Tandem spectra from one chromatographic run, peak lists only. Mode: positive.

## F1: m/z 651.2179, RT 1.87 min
strong (>30%): 337.1051
medium (5-30%): 337.1387 457.8399 633.6954 338.1082 309.1730 339.1042 529.8668 249.8935 628.8558 559.7861 366.9203 370.8258 335.1707

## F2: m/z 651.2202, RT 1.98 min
strong (>30%): 337.1040 338.1077
medium (5-30%): 424.1140 247.8489 354.8557 435.9151 450.7729 339.1016 359.1637 649.2368 392.9893 395.0411 583.9713 377.9683

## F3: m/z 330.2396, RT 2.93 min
strong (>30%): 149.0606
medium (5-30%): 105.0356 150.0657 136.0621 87.1026 213.0654 216.0995 154.0769 81.0576 153.0669 110.0771 119.0584 253.0932 91.0554

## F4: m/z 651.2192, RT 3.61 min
strong (>30%): 337.1048
medium (5-30%): 338.1099 339.1161 170.0602 257.0009 644.0150 137.0841 355.1365 374.1827 421.2491 536.3611 468.2596 169.8114 612.2872

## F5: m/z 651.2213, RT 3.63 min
strong (>30%): 337.1049 338.1061
medium (5-30%): 383.1294 341.1912 297.1909 120.0868 171.1168 267.0882 374.9288 215.1387 215.0604 313.0472 214.1809 242.1427

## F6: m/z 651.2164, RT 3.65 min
strong (>30%): 337.1050
medium (5-30%): 338.1114 350.1644 411.2403 474.1971 354.0473 379.1710 352.2878 167.0793 130.0526 520.8593 215.1479 646.3275 86.1000

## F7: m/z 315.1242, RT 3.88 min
strong (>30%): 105.0339 149.0598
medium (5-30%): 100.1150 147.0238 77.0398 150.0691 194.1268 101.0680 210.0009 151.0838 94.0770 224.1982 268.1290 106.0377

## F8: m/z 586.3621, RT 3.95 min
strong (>30%): 263.1404 183.1491
medium (5-30%): 211.1458 264.1427 201.1299 586.3547 233.1676 407.0587 217.1322 245.1307 279.1637 343.1437 130.0585 306.2440

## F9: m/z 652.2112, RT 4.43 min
strong (>30%): 337.1055
medium (5-30%): 338.1082 425.0725 93.0694 167.0845 187.0904 199.1243 339.1163 167.0460 299.9492 555.2617 115.0903 201.8771 476.0821

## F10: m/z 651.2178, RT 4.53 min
strong (>30%): 337.1045 338.1063
medium (5-30%): 111.0846 201.1152 425.1462 251.1110 563.1256 123.0452 505.1603 368.7502 375.1793 386.2133 269.1355 496.2422

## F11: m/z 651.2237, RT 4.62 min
strong (>30%): 337.1046
medium (5-30%): 338.1052 341.1564 211.1142 274.1283 339.1080 177.0386 247.0921 219.1521 236.0692 374.1674 200.0482 381.2175 441.1809

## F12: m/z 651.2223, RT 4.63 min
strong (>30%): 337.1049 338.1116
medium (5-30%): 492.9268 135.1177 244.1296 448.0675 324.2025 434.0785 534.2089 255.0099 511.2412 406.2290 340.1420 583.9664

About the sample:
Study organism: Porites
MS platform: maXis
Method: maXis QTOF
Data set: Coral Interface Metabolomics
